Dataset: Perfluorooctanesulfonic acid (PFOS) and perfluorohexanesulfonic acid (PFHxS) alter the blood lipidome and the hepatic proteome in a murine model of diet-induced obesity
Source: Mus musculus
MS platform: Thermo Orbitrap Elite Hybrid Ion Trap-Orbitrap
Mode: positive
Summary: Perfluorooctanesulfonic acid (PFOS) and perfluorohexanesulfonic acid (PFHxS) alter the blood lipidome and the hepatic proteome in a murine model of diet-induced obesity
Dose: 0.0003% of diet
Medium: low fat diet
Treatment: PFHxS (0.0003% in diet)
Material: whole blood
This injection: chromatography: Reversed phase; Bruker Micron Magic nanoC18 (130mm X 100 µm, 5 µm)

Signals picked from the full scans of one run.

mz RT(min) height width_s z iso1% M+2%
809.588 40.89 1.7e3 12 - - -
354.718 40.89 1.6e3 21 - - -
783.165 40.89 1.6e3 36 - - -
443.068 40.89 1.5e3 21 - - -
706.536 40.89 1.4e3 320 - - -
415.321 40.89 1.4e3 99 - - -
790.536 40.89 1.4e3 43 - - -
859.202 40.89 1.4e3 21 - - -
389.305 40.89 1.4e3 45 - - -
684.007 40.89 1.3e3 33 - - -
773.587 40.89 1.2e3 31 - - -
385.293 40.96 2.9e3 25 - - -
355.333 41.03 2.7e3 33 - - -
355.427 41.03 1.9e3 60 - - -
355.525 41.03 1.7e3 50 - - -
355.460 41.03 1.7e3 18 - - -
354.737 41.03 1.6e3 36 - - -
354.637 41.03 1.4e3 33 - - -
428.740 41.03 9.5e2 18 - - -
355.806 41.03 7.9e2 30 - - -
350.039 41.06 2.6e3 31 - - -
873.199 41.11 7.2e3 21 1 89 55
464.130 41.11 5.8e3 24 - - -
531.386 41.11 2.6e3 33 - - -
501.086 41.11 1.7e3 25 - - -
355.499 41.11 1.4e3 25 - - -
473.345 41.11 1.3e3 24 - - -
427.924 41.11 1.0e3 24 - - -
355.624 41.11 1.0e3 22 - - -
400.312 41.11 9.3e2 33 - - -
443.334 41.18 4.5e3 63 1 23 -
354.557 41.18 9.1e2 20 - - -
593.156 41.22 2.0e4 18 1 38 30
850.250 41.22 1.7e4 15 1 80 54
799.181 41.22 1.6e4 15 1 75 56
1077.261 41.22 1.6e4 15 1 90 -
1022.237 41.22 1.6e4 15 1 83 -
595.136 41.22 1.5e4 18 - - -
667.175 41.22 1.5e4 15 1 48 28
628.193 41.22 1.4e4 18 1 51 -
